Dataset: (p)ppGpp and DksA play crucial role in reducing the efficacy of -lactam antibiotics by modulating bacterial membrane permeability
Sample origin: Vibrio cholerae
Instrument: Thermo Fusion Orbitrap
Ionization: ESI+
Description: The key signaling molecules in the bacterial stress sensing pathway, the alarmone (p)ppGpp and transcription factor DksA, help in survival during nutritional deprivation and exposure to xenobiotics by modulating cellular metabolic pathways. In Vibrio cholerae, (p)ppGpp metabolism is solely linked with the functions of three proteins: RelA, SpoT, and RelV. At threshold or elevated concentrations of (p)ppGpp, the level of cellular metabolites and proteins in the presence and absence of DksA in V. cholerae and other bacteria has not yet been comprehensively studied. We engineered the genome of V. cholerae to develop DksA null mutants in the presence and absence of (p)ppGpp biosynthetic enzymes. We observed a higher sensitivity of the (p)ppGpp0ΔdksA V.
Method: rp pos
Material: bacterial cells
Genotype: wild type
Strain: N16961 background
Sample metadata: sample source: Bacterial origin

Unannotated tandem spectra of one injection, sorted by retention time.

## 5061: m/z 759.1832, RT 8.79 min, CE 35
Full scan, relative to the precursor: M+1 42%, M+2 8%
strong (>30%): 405.125 623.170 759.187
medium (5-30%): 145.917 347.059 348.066 361.098 365.071 404.115 540.133 561.471
weak (<5%): 175.819 207.012 214.227 289.869

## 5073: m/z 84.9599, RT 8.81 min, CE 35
strong (>30%): 68.070

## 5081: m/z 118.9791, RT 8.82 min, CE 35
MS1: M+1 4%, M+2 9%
strong (>30%): 54.874 72.045 72.081 89.023

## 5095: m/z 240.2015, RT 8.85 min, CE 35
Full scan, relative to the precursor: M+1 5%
strong (>30%): 52.906 60.899 80.948 89.934 121.074 206.018 208.061 240.203

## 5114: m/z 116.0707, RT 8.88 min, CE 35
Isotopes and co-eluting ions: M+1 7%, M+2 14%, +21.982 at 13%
strong (>30%): 70.066 84.045 88.076 116.071
medium (5-30%): 55.055 56.050 69.070 71.049 73.029 87.026 88.022 112.928

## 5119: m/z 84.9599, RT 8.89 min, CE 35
strong (>30%): 51.721 70.315 80.134

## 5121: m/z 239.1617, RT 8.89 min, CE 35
strong (>30%): 239.163
medium (5-30%): 55.018 73.055 79.054 80.082 80.948 81.070 95.086 105.070 107.086 109.065 119.086 123.045 123.081 133.101 150.856 187.971 193.123

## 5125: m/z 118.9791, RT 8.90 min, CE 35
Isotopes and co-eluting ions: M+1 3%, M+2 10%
strong (>30%): 58.961 59.049 72.045 72.081 87.081 88.877 91.055

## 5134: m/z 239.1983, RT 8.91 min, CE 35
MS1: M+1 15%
strong (>30%): 239.199
medium (5-30%): 57.915 58.987 80.948 81.070 95.086 104.044 107.086 123.044 123.081 151.017 193.123

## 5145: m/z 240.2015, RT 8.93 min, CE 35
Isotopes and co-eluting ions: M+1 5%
strong (>30%): 68.064 73.884 80.949 94.024 103.140 147.052 240.203
medium (5-30%): 57.070 75.055 81.919 102.118 104.019

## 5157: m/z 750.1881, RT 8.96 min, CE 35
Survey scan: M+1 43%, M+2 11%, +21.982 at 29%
strong (>30%): 513.127 531.138 750.192
weak (<5%): 81.052 100.087 147.188 291.186 333.985 390.010 430.088 446.086 495.119 496.102 514.113 557.116 597.148 625.307

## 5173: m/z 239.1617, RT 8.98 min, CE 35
strong (>30%): 239.163
medium (5-30%): 80.948 81.070 95.086 105.034 107.086 119.086 123.045 150.000 168.971 193.123 213.112

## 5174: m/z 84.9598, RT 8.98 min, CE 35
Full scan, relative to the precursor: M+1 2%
strong (>30%): 53.433 53.799 58.599 60.678 68.976

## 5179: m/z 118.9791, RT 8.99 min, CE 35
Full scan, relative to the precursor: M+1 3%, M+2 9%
strong (>30%): 72.045 72.081 87.081 91.055

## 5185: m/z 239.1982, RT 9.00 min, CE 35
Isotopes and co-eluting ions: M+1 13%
strong (>30%): 239.199
medium (5-30%): 58.993 67.055 80.948 95.086 105.034 107.086 123.153 137.060 197.095 209.776

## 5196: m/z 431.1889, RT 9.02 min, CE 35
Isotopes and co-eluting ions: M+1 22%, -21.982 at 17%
strong (>30%): 431.191
medium (5-30%): 64.976 87.006 385.185
weak (<5%): 73.067 85.964

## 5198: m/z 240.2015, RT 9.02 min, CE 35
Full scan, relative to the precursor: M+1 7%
strong (>30%): 68.080 77.834 103.187 113.386 159.507 170.096 214.734 240.202

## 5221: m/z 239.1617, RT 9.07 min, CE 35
strong (>30%): 239.163
medium (5-30%): 57.070 59.049 81.070 87.982 91.055 105.034 105.070 107.086 109.065 123.081 176.995 178.107

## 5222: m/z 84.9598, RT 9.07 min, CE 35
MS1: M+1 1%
strong (>30%): 51.157 51.986 54.553 62.499 79.228 80.535

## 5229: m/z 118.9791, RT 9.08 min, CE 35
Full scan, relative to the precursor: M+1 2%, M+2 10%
strong (>30%): 55.055 56.943 57.936 69.070 72.045 72.081 87.081

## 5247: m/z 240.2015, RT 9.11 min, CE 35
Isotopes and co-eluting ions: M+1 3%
strong (>30%): 80.948 131.086 240.202

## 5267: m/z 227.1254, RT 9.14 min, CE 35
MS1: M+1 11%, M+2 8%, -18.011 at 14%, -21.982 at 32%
strong (>30%): 57.070 83.086 84.960 227.127
medium (5-30%): 55.055 69.070 81.070 109.101 114.092 121.102 162.974 199.840 204.183 209.155

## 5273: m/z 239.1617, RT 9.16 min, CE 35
strong (>30%): 239.163
medium (5-30%): 65.048 67.054 80.110 80.948 81.070 93.071 107.086 107.877 123.081 137.060 201.786 235.874

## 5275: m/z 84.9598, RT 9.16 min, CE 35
strong (>30%): 51.577 51.578 52.711 62.423 70.936

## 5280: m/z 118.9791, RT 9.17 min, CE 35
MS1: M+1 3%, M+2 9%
strong (>30%): 50.762 54.887 57.190 57.192 62.526 72.081 72.836 74.815 85.809 87.081 91.055 92.514 98.793 105.397

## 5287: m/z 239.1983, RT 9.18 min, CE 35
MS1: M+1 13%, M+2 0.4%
strong (>30%): 239.199
medium (5-30%): 56.019 80.948 81.070 91.054 95.086 107.086 123.044 130.103 137.060 151.076

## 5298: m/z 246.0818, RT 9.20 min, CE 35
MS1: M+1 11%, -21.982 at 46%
strong (>30%): 53.082 62.056 67.059 69.070 81.070 85.870 94.026 126.076 131.979 170.864 176.106 227.185 246.084

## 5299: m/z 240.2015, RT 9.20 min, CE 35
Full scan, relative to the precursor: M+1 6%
strong (>30%): 53.988 60.889 93.884 97.101 100.046 240.203

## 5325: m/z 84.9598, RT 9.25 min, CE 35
strong (>30%): 56.965 59.381 61.727 64.514 71.675

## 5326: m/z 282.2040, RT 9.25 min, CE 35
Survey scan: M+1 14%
strong (>30%): 250.179 282.206

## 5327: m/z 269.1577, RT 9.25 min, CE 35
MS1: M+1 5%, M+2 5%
strong (>30%): 55.055 57.070 61.939 67.055 69.070 80.948 81.070 93.070 95.086 107.086 109.102 121.102 262.730

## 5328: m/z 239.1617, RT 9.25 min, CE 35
strong (>30%): 69.070 239.163
medium (5-30%): 52.069 67.055 80.948 81.070 82.918 95.086 105.070 119.086 123.118 135.117 137.060 175.076 193.159 221.155

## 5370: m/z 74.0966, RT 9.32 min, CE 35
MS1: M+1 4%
strong (>30%): 74.097
weak (<5%): 55.055 57.685 64.761

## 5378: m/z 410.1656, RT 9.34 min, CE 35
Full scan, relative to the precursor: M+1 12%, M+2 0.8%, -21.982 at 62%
strong (>30%): 410.168
weak (<5%): 58.065 112.954 140.144 203.939 217.748 362.693 383.870

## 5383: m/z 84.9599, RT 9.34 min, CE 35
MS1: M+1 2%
strong (>30%): 51.030 56.965 71.906 71.952

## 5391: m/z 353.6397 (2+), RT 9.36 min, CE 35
strong (>30%): 137.024 353.641
medium (5-30%): 138.027 141.103 192.066 233.093 277.120 285.633 286.135 570.259

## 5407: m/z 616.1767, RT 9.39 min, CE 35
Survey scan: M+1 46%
strong (>30%): 557.167 616.180
medium (5-30%): 498.152
weak (<5%): 89.060 134.929 314.009

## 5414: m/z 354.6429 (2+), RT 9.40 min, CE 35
strong (>30%): 137.024
medium (5-30%): 138.027 141.103 192.066 233.094 277.119 285.633 286.134 354.645 571.262
weak (<5%): 278.123

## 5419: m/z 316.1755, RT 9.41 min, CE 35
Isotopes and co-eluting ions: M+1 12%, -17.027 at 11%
strong (>30%): 57.070 208.109 217.115
medium (5-30%): 53.053 56.001 153.171 165.022

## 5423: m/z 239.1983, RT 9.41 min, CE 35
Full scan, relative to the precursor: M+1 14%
strong (>30%): 95.086 239.199
medium (5-30%): 57.070 67.055 81.070 184.202 193.160 221.153 225.061

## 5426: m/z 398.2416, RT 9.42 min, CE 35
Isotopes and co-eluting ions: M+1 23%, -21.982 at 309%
strong (>30%): 398.244

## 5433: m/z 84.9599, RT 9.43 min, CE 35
strong (>30%): 52.384 55.097 58.713 64.762 70.419 78.563 81.351

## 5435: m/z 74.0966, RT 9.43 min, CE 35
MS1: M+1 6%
strong (>30%): 74.097
weak (<5%): 64.843 67.723

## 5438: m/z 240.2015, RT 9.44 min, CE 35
strong (>30%): 57.070 59.943 61.000 63.029 112.146 149.997 150.008 208.110 217.113

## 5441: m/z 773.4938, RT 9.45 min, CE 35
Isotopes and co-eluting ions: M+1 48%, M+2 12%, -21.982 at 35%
strong (>30%): 398.244

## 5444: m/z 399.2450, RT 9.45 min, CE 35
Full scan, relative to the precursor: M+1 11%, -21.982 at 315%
strong (>30%): 399.247
medium (5-30%): 398.244

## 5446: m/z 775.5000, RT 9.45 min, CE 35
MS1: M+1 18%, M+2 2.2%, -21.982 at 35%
strong (>30%): 398.244 399.247 400.250

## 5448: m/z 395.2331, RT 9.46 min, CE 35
strong (>30%): 377.265 378.268 395.235
medium (5-30%): 57.070 275.177 302.188 303.191
weak (<5%): 304.194

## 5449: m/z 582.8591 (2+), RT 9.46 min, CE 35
strong (>30%): 395.235 395.736
medium (5-30%): 404.240 582.862
weak (<5%): 414.208

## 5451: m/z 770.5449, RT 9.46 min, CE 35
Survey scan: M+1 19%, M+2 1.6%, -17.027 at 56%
strong (>30%): 376.261 377.265 378.267 395.235
medium (5-30%): 302.188 394.292 395.737 414.208 582.862
weak (<5%): 303.191

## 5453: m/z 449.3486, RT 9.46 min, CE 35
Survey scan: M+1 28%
strong (>30%): 74.097
medium (5-30%): 376.262 449.351

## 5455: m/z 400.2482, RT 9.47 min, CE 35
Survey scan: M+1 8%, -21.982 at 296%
strong (>30%): 399.247 400.250
weak (<5%): 400.719

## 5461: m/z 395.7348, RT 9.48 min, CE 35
strong (>30%): 378.267 395.737
medium (5-30%): 57.070 302.188 304.194 379.270
weak (<5%): 275.177 377.265

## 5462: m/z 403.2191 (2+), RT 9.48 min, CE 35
strong (>30%): 403.221 430.181
medium (5-30%): 73.047 285.011 302.188 355.072 358.250 376.262 431.183 448.191
weak (<5%): 57.070 91.058 119.050 237.080 275.177 292.203 293.187 303.191

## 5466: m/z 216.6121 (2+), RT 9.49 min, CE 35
strong (>30%): 69.070 111.117
medium (5-30%): 55.055 57.070 59.050 71.086 73.065 80.948 83.086 85.101 89.060 135.081 155.071
weak (<5%): 67.055 71.050 111.044 125.096 129.128

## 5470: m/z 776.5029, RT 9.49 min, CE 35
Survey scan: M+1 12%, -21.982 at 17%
strong (>30%): 398.243 399.247 400.250
medium (5-30%): 401.252

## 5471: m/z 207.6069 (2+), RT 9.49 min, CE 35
strong (>30%): 73.029 117.980
medium (5-30%): 59.049 69.070 73.065 80.948 84.960 89.060 105.070 116.972 119.086 121.102 123.081 137.097 143.960 147.118 161.970 326.519

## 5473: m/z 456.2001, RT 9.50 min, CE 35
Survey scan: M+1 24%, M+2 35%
strong (>30%): 398.243
medium (5-30%): 80.050 376.261 377.264
weak (<5%): 58.065

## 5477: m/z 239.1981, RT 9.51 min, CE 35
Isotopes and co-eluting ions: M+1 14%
strong (>30%): 239.199
medium (5-30%): 57.070 80.948 81.070 95.086 106.996 121.000 123.044 137.060 141.979 148.017 165.056 167.165 174.808

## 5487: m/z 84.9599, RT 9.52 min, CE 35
strong (>30%): 52.260 56.284 61.084 63.620 71.360 73.005
